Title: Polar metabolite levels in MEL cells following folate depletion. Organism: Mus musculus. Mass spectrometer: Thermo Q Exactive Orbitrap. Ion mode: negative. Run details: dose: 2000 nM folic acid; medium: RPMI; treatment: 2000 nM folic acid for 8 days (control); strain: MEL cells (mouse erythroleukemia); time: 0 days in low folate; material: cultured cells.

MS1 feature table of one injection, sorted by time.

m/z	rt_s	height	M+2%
103.040	257	1.0e5	-
81.046	257	4.4e4	-
109.077	257	2.4e4	-
116.960	258	5.2e5	-
106.041	258	2.0e5	-
132.057	258	1.6e5	-
217.120	258	9.5e4	-
167.058	258	8.2e4	-
265.036	258	3.3e4	-
105.046	258	3.3e4	-
170.102	258	3.2e4	-
139.052	258	3.0e4	-
311.224	258	3.0e4	-
159.030	258	2.7e4	-
279.140	258	2.5e4	-
103.004	260	4.3e5	-
232.925	260	3.3e5	-
134.062	260	1.2e5	-
94.993	260	1.0e5	-
125.900	260	9.6e4	-
133.015	260	7.0e4	-
153.020	260	4.9e4	-
219.088	260	4.5e4	-
91.030	260	4.4e4	-
82.041	260	3.8e4	-
323.151	260	3.1e4	-
278.185	260	2.8e4	-
223.029	260	2.5e4	-
363.574	261	4.4e4	-
307.156	261	3.7e4	-
339.328	261	3.6e4	-
263.166	261	2.8e4	-
144.976	262	3.4e5	-
124.041	262	4.7e4	-
141.007	262	3.5e4	-
192.104	262	3.3e4	-
322.078	262	3.3e4	-
141.056	262	2.8e4	-
75.009	264	5.3e5	-
103.999	264	2.9e5	-
160.062	264	2.5e5	-
200.003	264	1.7e5	-
213.125	264	4.5e4	-
295.183	264	4.4e4	-
145.984	264	4.1e4	-
153.995	264	3.7e4	-
141.067	264	3.3e4	-
255.125	264	3.2e4	-
313.175	264	3.2e4	-
204.089	264	2.5e4	-
189.035	265	2.9e5	-
257.968	265	1.2e5	-
177.041	265	7.7e4	-
306.030	265	7.5e4	-
281.100	265	6.4e4	-
258.147	265	5.2e4	-
220.147	265	4.9e4	-
99.045	265	4.2e4	-
97.041	265	3.1e4	-
148.953	265	3.0e4	-
200.942	265	3.0e4	-
395.391	265	2.8e4	-
244.131	265	2.6e4	-
135.971	267	4.0e5	-
310.903	267	4.0e5	-
370.870	267	3.2e5	-
194.940	267	2.8e5	-
136.020	267	2.7e5	-
173.958	267	2.0e5	-
154.948	267	1.8e5	-
296.101	267	1.3e5	-
240.086	267	1.1e5	-
174.955	267	1.1e5	-
155.047	267	6.9e4	-
221.094	267	5.9e4	-
186.078	267	5.8e4	-
215.013	267	4.8e4	-
134.036	267	4.8e4	-
137.987	267	3.8e4	-
210.114	267	3.5e4	-
260.130	267	3.4e4	-
180.016	267	3.0e4	-
272.884	267	2.9e4	-
126.056	267	2.6e4	-
182.991	268	7.5e4	-
248.081	268	6.3e4	-
134.974	268	6.2e4	-
215.129	268	4.5e4	-
95.006	268	3.5e4	-
237.150	268	3.0e4	-
392.122	268	2.4e4	-
459.328	270	9.0e4	-
130.999	270	2.6e4	-
243.082	271	4.4e5	-
277.019	271	1.0e5	-
178.073	271	5.4e4	-
303.201	271	3.9e4	-
170.102	271	3.6e4	-
235.135	271	2.9e4	-
278.016	271	2.7e4	-
